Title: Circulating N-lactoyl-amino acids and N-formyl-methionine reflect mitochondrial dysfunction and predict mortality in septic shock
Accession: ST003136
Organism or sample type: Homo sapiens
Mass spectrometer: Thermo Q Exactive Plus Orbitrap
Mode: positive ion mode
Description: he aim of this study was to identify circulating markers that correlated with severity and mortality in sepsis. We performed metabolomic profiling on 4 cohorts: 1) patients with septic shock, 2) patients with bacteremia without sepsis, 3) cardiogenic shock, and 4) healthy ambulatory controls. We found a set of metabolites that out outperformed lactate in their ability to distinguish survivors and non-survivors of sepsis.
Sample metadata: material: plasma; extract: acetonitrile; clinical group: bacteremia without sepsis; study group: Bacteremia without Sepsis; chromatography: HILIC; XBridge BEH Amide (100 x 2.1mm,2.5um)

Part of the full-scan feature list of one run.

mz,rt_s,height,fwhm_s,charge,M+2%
162.022,236,7.8e4,6,-,-
186.112,236,7.1e4,14,-,-
224.128,236,6.6e4,8,-,-
88.022,236,5.8e4,10,-,-
189.087,236,5.1e4,6,-,-
254.824,236,4.7e4,13,-,-
312.155,236,4.6e4,14,-,-
186.891,236,4.3e4,11,-,-
250.988,236,4.2e4,14,-,-
178.053,236,3.9e4,13,-,-
140.904,236,3.8e4,13,-,-
291.070,236,3.8e4,9,-,-
341.008,236,3.6e4,10,-,-
162.076,236,3.2e4,13,-,-
263.103,237,2.5e5,6,-,-
300.180,237,1.4e5,8,-,-
134.027,237,1.2e5,8,-,-
544.305,237,1.1e5,6,-,-
182.081,237,8.3e4,22,-,-
198.862,237,7.1e4,14,-,-
196.865,237,6.6e4,13,-,-
138.906,237,5.5e4,11,-,-
345.003,237,5.4e4,15,-,-
834.448,237,5.2e4,6,-,-
323.160,237,3.9e4,6,-,-
314.779,237,3.0e4,10,-,-
189.073,238,3.1e5,5,-,-
162.112,238,2.0e5,8,-,-
183.069,238,1.8e5,10,-,-
614.317,238,1.0e5,4,-,-
238.071,238,7.4e4,6,-,-
287.100,238,7.4e4,25,-,-
275.106,238,6.2e4,6,-,-
112.896,238,5.5e4,14,-,-
244.850,238,5.3e4,9,-,-
234.876,238,5.0e4,11,-,-
501.263,238,4.7e4,4,-,-
246.847,238,4.5e4,10,-,-
291.120,238,4.2e4,9,-,-
326.196,238,4.0e4,5,-,-
217.082,238,3.5e4,6,-,-
347.961,238,3.3e4,6,-,-
236.998,238,3.2e4,8,-,-
158.027,240,4.5e5,6,-,-
406.188,240,2.0e5,13,-,-
128.933,240,1.6e5,22,-,-
227.052,240,7.2e4,5,-,-
195.088,240,5.6e4,24,-,-
130.930,240,5.3e4,27,-,-
236.873,240,3.3e4,8,-,-
200.085,240,3.3e4,5,-,-
99.092,240,2.9e4,9,-,-
73.076,241,1.2e5,8,-,-
205.050,241,5.9e4,6,-,-
160.133,241,5.3e4,8,-,-
136.048,241,4.7e4,6,-,-
244.154,242,8.5e5,6,1,-
480.222,242,2.9e5,6,1,-
176.037,242,2.4e5,9,-,-
287.164,242,1.8e5,6,-,-
428.300,242,1.6e5,6,-,-
104.992,242,1.6e5,13,-,-
542.289,242,1.4e5,6,-,-
307.019,242,1.4e5,5,-,-
485.178,242,1.2e5,6,-,-
420.204,242,1.0e5,18,-,-
209.030,242,7.4e4,5,-,-
392.287,242,3.1e4,13,-,-
132.081,243,6.6e5,5,-,-
157.076,243,3.0e5,6,-,-
526.264,243,3.0e5,6,1,-
175.086,243,1.8e5,7,-,-
265.035,243,1.6e5,6,-,-
589.301,243,1.5e5,7,-,-
143.072,243,1.4e5,5,-,-
462.197,243,1.2e5,5,-,-
117.114,243,1.0e5,25,-,-
380.256,243,9.8e4,24,-,-
531.219,243,9.3e4,6,-,-
158.084,243,8.8e4,5,-,-
355.004,243,8.5e4,8,-,-
427.159,243,6.0e4,6,-,-
115.095,243,3.8e4,46,-,-
149.060,244,8.2e5,4,-,-
271.074,244,5.5e5,6,1,-
409.186,244,5.4e5,5,1,-
91.054,244,4.2e5,6,-,-
130.065,244,4.2e5,8,-,-
351.031,244,3.0e5,6,-,-
206.095,244,2.7e5,7,-,-
104.057,244,2.5e5,4,-,-
475.133,244,2.4e5,8,-,-
170.060,244,2.2e5,7,-,-
560.306,244,1.5e5,6,-,-
431.168,244,1.4e5,6,-,-
218.092,244,1.3e5,7,-,-
675.350,244,1.1e5,6,-,-
135.003,244,1.1e5,15,-,-
268.104,244,1.0e5,8,-,-
115.054,244,9.4e4,5,-,-
160.076,244,9.0e4,6,-,-
176.128,244,9.0e4,5,-,-
142.065,244,8.7e4,6,-,-
467.152,244,7.7e4,7,-,-
143.081,244,6.4e4,60,-,-
674.313,244,5.0e4,8,-,-
293.056,246,3.6e5,7,-,-
121.078,246,3.2e5,6,-,-
77.038,246,2.2e5,4,-,-
394.995,246,1.7e5,7,-,-
120.037,246,1.3e5,7,-,-
307.144,246,1.2e5,5,-,-
189.068,246,1.1e5,6,-,-
74.023,246,1.0e5,5,-,-
516.110,246,1.0e5,5,-,-
221.092,246,9.8e4,8,-,-
353.170,246,9.3e4,9,-,-
780.551,246,9.2e4,18,-,-
180.102,246,9.2e4,13,-,-
375.128,246,7.6e4,6,-,-
228.232,246,4.8e4,19,-,-
117.066,246,4.6e4,36,-,-
478.215,246,4.0e4,13,-,-
144.081,247,8.5e5,8,1,7
94.065,247,7.2e5,3,1,-
207.112,247,4.2e5,6,-,-
540.207,247,4.0e5,5,-,-
392.154,247,3.5e5,7,-,-
759.286,247,3.2e5,7,1,-
93.070,247,2.5e5,6,-,-
148.076,247,2.3e5,7,-,-
436.121,247,2.0e5,7,-,-
609.327,247,1.6e5,9,1,-
336.135,247,1.5e5,23,-,-
119.073,247,1.5e5,5,-,-
413.084,247,1.5e5,5,-,-
199.097,247,1.4e5,6,-,-
782.567,247,1.2e5,16,-,-
784.583,247,1.0e5,16,-,-
305.163,247,1.0e5,9,-,-
314.149,247,9.9e4,6,-,-
104.062,247,9.7e4,6,-,-
370.117,247,9.0e4,15,-,-
308.172,247,8.3e4,7,-,-
378.240,247,7.5e4,11,-,-
236.030,247,6.7e4,5,-,-
244.063,247,6.4e4,6,-,-
122.060,247,5.4e4,19,-,-
417.165,247,5.2e4,12,-,-
125.090,247,4.9e4,12,-,-
494.080,247,4.4e4,6,-,-
98.096,247,4.0e4,6,-,-
126.012,247,3.9e4,5,-,-
175.079,248,8.5e5,7,1,8
758.569,248,6.8e5,15,1,29
451.136,248,5.7e5,10,1,-
247.048,248,5.5e5,7,-,-
786.600,248,3.5e5,15,-,-
144.102,248,2.3e5,6,-,-
102.046,248,2.1e5,6,-,-
303.170,248,2.1e5,7,-,-
163.086,248,1.9e5,6,-,-
275.123,248,1.6e5,6,-,-
158.117,248,1.6e5,8,-,-
198.062,248,1.3e5,6,-,-
115.075,248,1.3e5,6,-,-
173.081,248,1.2e5,6,-,-
105.070,248,1.2e5,7,-,-
473.117,248,1.1e5,6,-,-
315.993,248,8.0e4,6,-,-
130.159,248,7.9e4,55,-,-
191.085,248,7.7e4,8,-,-
317.160,248,7.6e4,12,-,-
188.049,248,7.4e4,7,-,-
646.414,248,6.9e4,12,-,-
482.191,248,6.7e4,6,-,-
78.046,248,6.5e4,5,-,-
584.171,248,6.2e4,5,-,-
164.070,248,6.0e4,15,-,-
321.181,248,5.9e4,5,-,-
170.092,248,5.8e4,25,-,-
130.097,248,5.5e4,11,-,-
112.087,248,4.7e4,8,-,-
109.076,248,4.3e4,23,-,-
788.609,248,3.6e4,21,-,-
136.076,249,7.9e5,7,1,-
253.056,249,6.0e5,7,-,-
85.028,249,3.2e5,8,-,-
234.167,249,2.4e5,7,-,-
281.113,249,2.0e5,6,-,-
578.415,249,1.2e5,6,-,-
174.055,249,1.1e5,13,-,-
236.171,249,1.1e5,6,-,-
440.116,249,9.1e4,5,-,-
291.031,249,8.9e4,11,-,-
534.311,249,8.4e4,5,-,-
297.105,249,7.4e4,5,-,-
651.370,249,7.3e4,8,-,-
116.082,249,6.1e4,14,-,-
323.160,249,6.0e4,8,-,-
